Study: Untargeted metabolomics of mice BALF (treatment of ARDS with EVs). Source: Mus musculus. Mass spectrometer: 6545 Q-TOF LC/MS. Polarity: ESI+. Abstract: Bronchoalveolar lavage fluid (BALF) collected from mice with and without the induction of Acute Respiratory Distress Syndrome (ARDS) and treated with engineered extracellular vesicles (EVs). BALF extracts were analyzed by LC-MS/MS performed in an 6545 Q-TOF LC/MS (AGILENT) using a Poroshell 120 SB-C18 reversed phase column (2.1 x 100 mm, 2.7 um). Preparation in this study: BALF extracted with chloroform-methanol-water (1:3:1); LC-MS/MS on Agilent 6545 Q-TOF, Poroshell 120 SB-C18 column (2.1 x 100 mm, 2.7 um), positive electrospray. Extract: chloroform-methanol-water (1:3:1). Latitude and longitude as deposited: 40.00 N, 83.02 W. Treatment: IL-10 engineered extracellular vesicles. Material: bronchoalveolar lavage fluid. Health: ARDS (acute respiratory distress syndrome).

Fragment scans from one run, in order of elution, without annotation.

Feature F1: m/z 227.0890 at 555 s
227.090|100 / 194.965|15 / 159.012|10 / 195.043|8 / 209.979|7 / 194.861|7 / 177.003|6 / 209.111|5 / 209.063|5 / 101.005|3 / 194.931|3 / 203.902|3 / 181.050|2 / 159.036|1 / 188.980|1 / 73.996|1 / 195.218|1 / 185.213|1 / 210.017|1

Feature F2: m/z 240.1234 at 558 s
240.120|100 / 222.986|5 / 209.982|4 / 222.012|4 / 180.073|4 / 211.897|4 / 222.091|3 / 222.063|3 / 195.116|2 / 230.920|2 / 209.240|1

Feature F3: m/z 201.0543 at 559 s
201.054|100 / 168.957|50 / 136.933|10 / 185.024|10 / 182.893|5 / 193.934|5 / 182.937|5 / 184.958|4 / 184.073|2

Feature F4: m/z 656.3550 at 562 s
656.355|100 / 582.546|4 / 654.660|4 / 574.928|4 / 645.040|2 / 69.071|1 / 610.205|1 / 269.139|1 / 462.289|1

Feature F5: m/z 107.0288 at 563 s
107.029|100 / 77.018|29 / 74.931|18 / 59.006|7 / 75.000|4

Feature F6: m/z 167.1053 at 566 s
167.107|100 / 120.954|85 / 88.951|48 / 121.032|47 / 81.069|38 / 137.038|37 / 106.975|35 / 135.019|33 / 95.005|29 / 149.092|26 / 148.951|25 / 102.935|24 / 102.950|23 / 105.005|20 / 81.957|19 / 105.037|17 / 104.968|17 / 105.071|13 / 109.025|12 / 58.943|11 / 121.054|8 / 121.090|4

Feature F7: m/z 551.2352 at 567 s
505.231|100 / 403.198|19 / 367.179|15 / 415.196|13 / 385.189|12 / 335.187|12 / 319.697|10 / 445.211|10 / 133.101|10 / 97.064|9 / 551.237|9 / 439.199|9 / 401.179|8 / 307.156|8 / 83.048|7 / 383.214|7 / 467.668|7 / 235.148|6 / 379.186|6 / 444.817|6 / 147.117|5 / 169.087|5

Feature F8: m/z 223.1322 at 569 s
196.882|100 / 84.960|94 / 146.972|79 / 128.946|77 / 205.990|65 / 187.122|64 / 119.089|59 / 190.966|59 / 175.013|50 / 135.055|49 / 140.069|49 / 191.107|45 / 177.074|44 / 121.066|39 / 161.025|36 / 56.963|36 / 165.089|25 / 110.098|20 / 119.102|17 / 113.011|13 / 206.020|9 / 175.108|8

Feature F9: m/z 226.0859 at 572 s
100.114|100 / 176.946|78 / 178.898|78 / 128.961|76 / 149.916|46 / 124.122|42 / 172.056|40 / 165.045|40 / 194.943|34 / 213.180|33 / 175.969|33 / 186.828|30 / 142.061|29 / 61.039|25 / 190.051|22 / 161.996|16 / 188.011|16 / 152.094|14 / 182.158|13 / 187.943|11 / 154.127|10 / 98.991|8

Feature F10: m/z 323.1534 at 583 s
323.150|100 / 226.108|33 / 209.082|27 / 162.970|20 / 138.053|17 / 113.022|16 / 235.133|14 / 265.104|13 / 148.071|11 / 262.109|11 / 277.041|10 / 299.142|10 / 276.995|10 / 170.062|10 / 226.894|10 / 233.128|10 / 159.079|9 / 265.034|9 / 276.966|8 / 196.052|8 / 177.023|8 / 131.082|7

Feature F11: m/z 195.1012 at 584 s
84.960|100 / 138.066|90 / 118.946|37 / 135.044|35 / 91.032|35 / 128.967|29 / 147.020|27 / 147.080|27 / 139.006|19 / 151.109|17 / 135.080|16 / 118.069|14 / 121.104|14 / 176.950|14 / 161.021|13 / 133.007|13 / 125.101|10 / 162.935|10 / 177.035|7 / 122.067|6 / 61.040|6 / 150.871|6

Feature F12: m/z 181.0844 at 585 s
84.960|100 / 134.942|19 / 116.932|18 / 150.964|10 / 116.977|10 / 134.967|10 / 121.006|9 / 86.960|8 / 93.016|8 / 133.006|7 / 162.947|7 / 163.123|7 / 81.959|5 / 163.014|5 / 83.063|5 / 130.066|5 / 119.902|5 / 102.995|4 / 95.049|4 / 149.002|4 / 90.903|3 / 84.994|2

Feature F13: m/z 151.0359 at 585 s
103.014|100 / 86.963|35 / 88.999|22 / 133.026|21 / 73.004|11 / 119.010|11 / 60.987|10 / 116.932|10 / 91.957|9 / 90.947|9 / 79.058|8 / 133.066|8 / 106.982|6 / 84.959|5 / 88.971|5 / 114.952|5 / 109.064|4 / 107.018|4 / 151.036|3 / 107.085|3 / 118.920|3 / 91.055|3

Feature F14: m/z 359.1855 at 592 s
359.185|100 / 351.207|5 / 295.191|1

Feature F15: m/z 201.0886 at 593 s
157.056|100 / 113.026|60 / 128.964|42 / 111.012|30 / 150.996|21 / 59.006|18 / 151.036|17 / 108.998|13 / 136.930|11 / 183.023|8 / 84.963|6 / 158.096|4 / 129.000|3 / 157.095|3 / 111.069|2

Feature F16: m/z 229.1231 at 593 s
229.123|100 / 112.078|63 / 84.961|52 / 122.924|41 / 166.971|29 / 197.049|29 / 123.117|28 / 185.047|28 / 125.976|22 / 210.988|18 / 196.873|17 / 164.977|16 / 146.934|8 / 182.070|8 / 166.996|5 / 212.773|4 / 122.967|2

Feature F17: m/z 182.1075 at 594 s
57.070|100 / 145.018|92 / 157.054|90 / 113.028|70 / 101.045|49 / 56.966|25 / 73.012|25 / 104.033|23 / 84.996|17 / 154.074|17 / 100.991|12 / 95.026|12 / 126.047|11 / 182.107|10 / 111.012|9 / 101.093|7 / 82.979|7 / 132.060|6 / 143.086|5 / 87.082|5 / 101.996|4 / 136.929|4

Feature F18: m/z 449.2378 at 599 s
449.239|100 / 378.202|16 / 360.190|10 / 246.121|7 / 403.210|5 / 185.111|5 / 139.037|4 / 259.108|4 / 225.124|4 / 287.122|4 / 431.778|3 / 86.094|3 / 412.862|3 / 327.217|3 / 265.118|3 / 359.134|3 / 402.163|3 / 298.118|3 / 219.107|2 / 405.242|2 / 276.060|2 / 131.025|2

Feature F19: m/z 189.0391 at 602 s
84.960|100 / 143.053|87 / 112.902|86 / 122.964|71 / 140.932|58 / 112.976|52 / 83.082|42 / 111.010|36 / 156.984|28 / 140.981|28 / 172.990|20 / 113.974|10 / 112.958|7 / 143.118|4

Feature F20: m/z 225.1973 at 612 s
225.195|100 / 151.007|47 / 116.069|45 / 73.048|38 / 175.879|36 / 155.115|33 / 160.936|21 / 192.932|11 / 112.112|6 / 205.009|5 / 151.039|3 / 95.000|3 / 156.064|3 / 179.044|2 / 116.124|2 / 192.958|1

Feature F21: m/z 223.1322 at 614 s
191.104|100 / 146.936|30 / 84.958|27 / 190.941|27 / 171.910|24 / 187.074|21 / 172.953|19 / 160.977|18 / 209.994|16 / 81.963|16 / 205.134|15 / 135.043|11 / 112.988|10 / 119.008|9 / 185.009|8 / 189.964|7 / 204.969|7 / 119.918|5 / 208.973|3 / 176.957|3

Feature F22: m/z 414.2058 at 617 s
414.201|100 / 189.044|97 / 233.071|96 / 392.190|59 / 348.163|55 / 392.689|46 / 89.061|22 / 317.105|22 / 277.100|22 / 145.018|20 / 370.175|18 / 107.052|18 / 304.128|17 / 159.031|15 / 219.132|14 / 347.125|13 / 267.093|12 / 297.964|11 / 370.205|11 / 303.115|10 / 85.062|9 / 100.989|9

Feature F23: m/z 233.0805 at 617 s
84.960|100 / 143.003|72 / 200.935|61 / 157.020|58 / 233.081|47 / 161.025|36 / 140.915|31 / 211.038|22 / 168.856|9 / 183.192|9 / 214.934|7 / 137.859|6 / 157.057|5 / 85.004|4 / 131.161|2 / 143.038|2 / 200.988|2

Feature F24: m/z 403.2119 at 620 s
403.212|100 / 395.231|6 / 395.734|3 / 370.800|1 / 395.289|1 / 241.043|1 / 371.106|1

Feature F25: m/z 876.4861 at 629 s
876.482|100 / 874.745|12 / 874.910|5 / 874.310|4 / 814.116|4 / 833.263|4 / 871.601|4 / 854.769|4 / 874.648|4 / 860.323|4 / 873.879|4 / 874.207|4 / 861.247|4 / 870.817|4 / 867.727|4 / 863.779|4 / 869.771|4 / 830.833|3 / 440.275|2 / 622.023|2 / 745.291|2 / 833.536|1

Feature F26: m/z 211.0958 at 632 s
193.068|100 / 196.964|79 / 178.955|58 / 147.040|47 / 164.937|45 / 81.068|33 / 166.937|31 / 100.081|4

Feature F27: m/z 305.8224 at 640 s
233.070|100 / 89.059|51 / 277.100|48 / 305.822|45 / 189.044|43 / 240.112|39 / 84.960|22 / 262.123|18 / 227.100|18 / 205.122|15 / 67.015|15 / 227.056|15 / 225.132|14 / 218.096|11 / 284.138|10 / 183.033|10 / 203.103|9 / 98.980|7 / 153.021|7 / 287.910|6 / 303.112|6 / 289.120|6

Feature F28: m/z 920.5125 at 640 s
920.510|100 / 917.909|6 / 916.290|6 / 915.747|5 / 882.371|5 / 916.984|5 / 917.837|5 / 862.994|4 / 916.178|4 / 760.405|4 / 918.934|4 / 904.292|4 / 903.129|4 / 918.333|4 / 915.500|3 / 792.531|3 / 779.448|3 / 399.726|2 / 897.225|2 / 707.767|2 / 794.379|1 / 124.085|1

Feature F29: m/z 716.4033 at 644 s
714.833|100 / 714.870|75 / 714.658|73 / 713.888|58 / 712.897|46 / 714.449|31 / 714.517|30 / 713.513|29 / 714.005|28 / 710.945|28 / 711.698|27 / 307.184|27 / 712.428|26 / 710.236|26 / 709.820|26 / 191.109|25 / 622.697|25 / 669.276|25 / 713.776|25 / 568.124|25 / 693.853|25 / 631.801|25

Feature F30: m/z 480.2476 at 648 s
480.248|100 / 277.097|32 / 414.200|26 / 370.175|23 / 145.019|16 / 155.068|16 / 458.235|13 / 89.061|12 / 427.205|12 / 133.087|12 / 412.071|12 / 248.143|10 / 328.126|10 / 321.118|10 / 458.713|10 / 307.133|9 / 337.212|8 / 233.071|8 / 414.699|7 / 90.063|6 / 190.042|5 / 303.112|4

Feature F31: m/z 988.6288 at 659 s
988.630|100 / 985.281|7 / 986.039|6 / 985.188|6 / 985.987|6 / 985.049|6 / 986.565|6 / 977.736|5 / 801.986|5 / 972.642|5 / 986.344|5 / 958.944|5 / 986.199|5 / 880.829|5 / 892.704|5 / 840.296|5 / 725.146|5 / 940.285|5 / 974.014|5 / 847.759|5 / 245.154|3 / 523.284|3

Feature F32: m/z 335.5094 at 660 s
218.100|100 / 89.061|69 / 240.110|59 / 262.125|31 / 240.135|27 / 138.051|25 / 73.063|25 / 277.100|24 / 233.070|24 / 313.116|20 / 189.042|19 / 173.063|18 / 145.014|16 / 81.034|14 / 100.988|13 / 293.140|12 / 111.044|11 / 259.087|10 / 111.062|10 / 284.952|9 / 285.280|9 / 74.974|9

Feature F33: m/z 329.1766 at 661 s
329.179|100 / 176.089|9 / 323.183|9 / 190.092|6 / 265.063|5 / 81.033|5 / 143.070|4 / 205.106|4 / 201.158|3 / 73.027|3 / 133.087|2 / 296.956|2 / 265.174|2 / 205.119|2 / 297.985|1 / 322.851|1 / 283.102|1 / 205.143|1

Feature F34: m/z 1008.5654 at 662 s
1008.566|100 / 1006.861|18 / 1006.718|18 / 1006.955|11 / 1006.426|11 / 1006.361|9 / 1006.237|9 / 1005.032|8 / 926.321|8 / 992.530|8 / 997.395|8 / 1005.362|8 / 833.229|8 / 743.952|8 / 757.857|7 / 994.539|6 / 998.296|6 / 782.362|6 / 603.120|5 / 784.426|4 / 994.733|4 / 949.229|4

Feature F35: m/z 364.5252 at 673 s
89.059|100 / 218.100|40 / 111.043|37 / 144.080|28 / 233.072|23 / 240.118|22 / 321.121|21 / 337.173|19 / 262.126|17 / 277.095|17 / 152.116|17 / 349.845|13 / 133.085|12 / 259.088|9 / 219.079|8 / 362.130|5 / 152.055|4 / 132.101|4 / 89.096|3

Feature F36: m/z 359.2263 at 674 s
89.061|100 / 144.072|63 / 350.230|43 / 102.069|38 / 175.054|32 / 122.059|26 / 111.041|25 / 341.223|24 / 80.053|19 / 166.086|18 / 261.117|15 / 177.111|15 / 133.086|15 / 67.015|14 / 217.094|13 / 238.150|13 / 209.165|12 / 350.728|12 / 210.113|11 / 357.201|11 / 90.065|10 / 353.182|9

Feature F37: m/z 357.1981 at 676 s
357.198|100 / 89.060|5 / 277.813|3 / 131.062|3 / 204.772|3 / 322.734|3 / 177.112|2 / 351.871|2 / 327.836|2 / 117.093|1 / 352.057|1 / 133.085|1 / 348.979|1

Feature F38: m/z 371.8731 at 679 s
89.061|100 / 131.060|70 / 174.075|43 / 152.058|42 / 196.086|42 / 86.020|19 / 64.006|19 / 218.096|15 / 240.114|14 / 73.063|12 / 108.033|11 / 284.137|9 / 133.085|8 / 222.141|8 / 177.116|8 / 90.063|7 / 189.045|5 / 285.138|5 / 145.834|4 / 278.097|4 / 259.083|4 / 233.073|3

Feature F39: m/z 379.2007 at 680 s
379.202|100 / 89.058|14 / 133.087|8 / 73.030|5 / 233.067|5 / 277.093|3 / 234.076|3 / 205.087|3 / 321.118|3 / 90.061|3 / 111.040|3 / 86.999|2 / 350.687|2 / 124.995|2 / 337.670|2 / 175.055|2 / 259.082|1 / 152.059|1 / 322.913|1 / 177.110|1

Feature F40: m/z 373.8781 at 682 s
373.876|100 / 199.125|5 / 367.876|4 / 359.134|3 / 365.247|3 / 133.087|2 / 199.096|2 / 198.104|2 / 221.112|2 / 89.056|1 / 371.167|1 / 349.414|1 / 177.202|1 / 188.102|1 / 280.191|1

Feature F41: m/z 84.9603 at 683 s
84.959|100 / 84.470|12 / 84.998|3

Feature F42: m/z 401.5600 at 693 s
89.060|100 / 131.061|95 / 174.073|26 / 152.058|18 / 284.138|18 / 80.055|17 / 64.007|17 / 133.086|17 / 233.071|11 / 117.053|11 / 130.049|11 / 175.072|10 / 196.088|10 / 321.120|8 / 380.693|8 / 73.064|8 / 145.050|7 / 126.950|7 / 189.044|7 / 262.128|7 / 109.034|6 / 261.121|6

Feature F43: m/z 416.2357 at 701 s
89.060|100 / 131.062|78 / 152.059|23 / 90.063|21 / 196.089|19 / 133.086|13 / 130.046|12 / 64.006|12 / 73.064|10 / 218.094|7 / 240.112|7 / 117.094|7 / 277.095|6 / 314.151|6 / 328.164|6 / 174.073|5 / 402.200|5 / 102.042|5 / 239.104|4 / 337.674|4 / 134.088|4 / 86.022|4

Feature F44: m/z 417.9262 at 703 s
417.927|100 / 221.140|7 / 243.151|7 / 133.088|6 / 265.167|4 / 177.114|4 / 199.126|3 / 89.060|3 / 323.864|2 / 102.069|2 / 331.203|1 / 375.225|1 / 331.709|1 / 353.216|1 / 353.720|1 / 309.192|1 / 111.073|1 / 155.097|1 / 397.235|1 / 190.116|1 / 294.847|1 / 91.061|1

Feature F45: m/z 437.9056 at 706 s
437.903|100 / 417.931|6 / 418.260|6 / 243.153|2 / 262.129|2 / 315.157|2 / 149.096|1 / 221.140|1 / 87.045|1 / 330.931|1 / 254.136|1 / 89.059|1

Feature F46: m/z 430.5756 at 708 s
219.112|100 / 89.060|82 / 416.227|64 / 133.086|51 / 91.965|25 / 409.942|24

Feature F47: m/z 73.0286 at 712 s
73.028|100 / 55.936|17 / 51.952|1

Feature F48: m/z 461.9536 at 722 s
461.953|100 / 243.155|4 / 265.167|4 / 221.140|3 / 177.115|3 / 199.125|2 / 89.061|2 / 155.100|1 / 287.176|1 / 353.217|1 / 133.086|1 / 375.234|1 / 309.190|1 / 279.844|1 / 124.082|1 / 310.193|1

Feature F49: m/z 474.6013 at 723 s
177.112|100 / 189.770|98 / 89.061|97 / 321.837|77 / 277.816|69 / 133.080|45

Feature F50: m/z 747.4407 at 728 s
747.441|100 / 89.060|1 / 133.088|1 / 177.112|1 / 554.829|1 / 144.077|1 / 210.119|1

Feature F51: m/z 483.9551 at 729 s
89.061|100 / 133.086|31 / 177.112|12 / 102.067|10 / 67.015|10 / 58.041|9 / 80.053|8 / 210.115|5 / 124.082|5 / 124.054|5 / 87.044|4 / 73.028|4 / 437.227|4 / 73.067|3 / 309.189|3 / 287.147|3 / 393.211|3 / 188.096|3 / 481.267|3 / 88.050|2 / 113.060|2 / 131.070|2

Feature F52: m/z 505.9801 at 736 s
505.980|100 / 243.152|4 / 221.141|3 / 265.166|2 / 199.128|2 / 133.086|1 / 309.194|1 / 375.732|1 / 89.061|1 / 397.247|1 / 177.113|1 / 353.218|1 / 287.179|1 / 331.203|1 / 118.095|1 / 463.294|1

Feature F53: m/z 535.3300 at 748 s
535.329|100 / 243.157|3 / 177.113|2 / 199.126|2 / 279.840|2 / 89.060|1 / 520.645|1 / 221.141|1 / 397.243|1 / 265.167|1 / 353.723|1 / 309.188|1 / 287.188|1 / 175.098|1 / 376.085|1 / 441.271|1 / 447.165|1 / 397.743|1 / 124.080|1

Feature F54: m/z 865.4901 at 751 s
865.488|100 / 844.779|3 / 863.011|3 / 835.982|2 / 133.084|1 / 89.057|1 / 131.085|1 / 580.763|1 / 835.484|1 / 863.534|1 / 863.125|1 / 441.272|1 / 478.013|1 / 854.538|1 / 816.884|1

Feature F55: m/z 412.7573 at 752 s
412.757|100 / 243.153|15 / 221.139|14 / 199.129|10 / 265.169|6 / 133.087|6 / 235.815|4 / 102.069|4 / 287.179|4 / 386.241|4 / 177.113|3 / 309.192|3 / 339.211|3 / 309.689|3 / 279.841|3 / 146.095|3 / 390.990|3 / 287.681|3 / 234.149|2 / 338.875|2 / 331.205|2 / 80.052|2

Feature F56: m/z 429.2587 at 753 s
429.257|100 / 133.086|8 / 221.138|8 / 177.114|7 / 331.198|5 / 199.125|5 / 265.166|4 / 133.104|3 / 222.147|3 / 301.844|3 / 254.146|2 / 168.112|2 / 371.230|2 / 253.172|2 / 102.070|2 / 316.861|2 / 342.195|2 / 424.267|2 / 155.096|2 / 279.845|2 / 188.103|2 / 317.182|2

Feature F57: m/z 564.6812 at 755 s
564.682|100 / 177.114|5 / 265.165|5 / 133.086|5 / 243.153|3 / 287.180|1 / 102.070|1 / 331.201|1 / 397.751|1 / 309.694|1 / 89.059|1 / 80.055|1 / 555.420|1 / 353.214|1 / 559.024|1 / 463.281|1 / 397.238|1 / 562.624|1 / 124.080|1 / 212.133|1 / 199.131|1

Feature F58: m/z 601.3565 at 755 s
601.358|100 / 210.119|2 / 89.059|1 / 586.715|1 / 586.688|1 / 87.045|1 / 572.009|1 / 465.265|1 / 331.865|1 / 387.356|1 / 595.329|1 / 73.028|1 / 168.110|1 / 221.143|1 / 265.164|1 / 243.153|1 / 599.811|1 / 133.087|1 / 124.080|1 / 463.268|1

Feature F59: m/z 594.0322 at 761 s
594.032|100 / 221.139|6 / 265.169|2 / 243.155|2 / 133.088|1 / 89.060|1 / 566.982|1 / 80.052|1 / 177.113|1 / 548.339|1 / 73.064|1 / 155.096|1 / 353.219|1 / 309.189|1 / 199.128|1 / 463.775|1 / 514.981|1 / 196.192|1 / 529.323|1 / 499.968|1 / 507.317|1 / 565.016|1

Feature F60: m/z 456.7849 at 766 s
456.784|100 / 309.193|9 / 199.126|6 / 243.154|6 / 221.139|4 / 146.096|4 / 323.867|3 / 265.165|3 / 342.708|3 / 155.096|2 / 364.223|2 / 133.088|2 / 288.176|2 / 397.746|2 / 221.168|2 / 382.899|2 / 362.860|2 / 375.234|2 / 338.870|1 / 185.783|1 / 212.132|1 / 397.255|1

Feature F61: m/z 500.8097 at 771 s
500.810|100 / 265.166|5 / 133.087|4 / 243.152|3 / 287.177|2 / 221.142|2 / 309.192|2 / 279.841|2 / 199.127|2 / 89.061|2 / 426.934|2 / 177.112|2 / 353.219|1 / 324.199|1 / 117.091|1 / 280.173|1 / 323.869|1 / 294.855|1 / 309.693|1 / 287.682|1 / 124.079|1 / 441.274|1

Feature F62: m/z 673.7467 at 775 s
673.751|100 / 653.072|7 / 265.168|5 / 177.112|5 / 653.403|5 / 671.123|5 / 666.161|5 / 671.735|5 / 670.014|5 / 663.891|5 / 89.057|5 / 80.055|4 / 309.180|4 / 660.056|4 / 221.137|4 / 320.178|4 / 286.198|4 / 403.243|3 / 144.078|3 / 135.099|3 / 610.015|3 / 166.086|2

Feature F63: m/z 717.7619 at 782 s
717.763|100 / 716.159|5 / 711.412|4 / 715.236|4 / 713.152|4 / 705.513|4 / 670.506|4 / 714.677|4 / 715.450|4 / 709.775|4 / 715.965|4 / 697.072|4 / 89.061|3 / 446.946|3 / 133.086|3 / 702.052|2 / 590.571|2 / 711.751|2 / 508.782|2 / 704.917|2 / 697.739|2 / 309.197|2
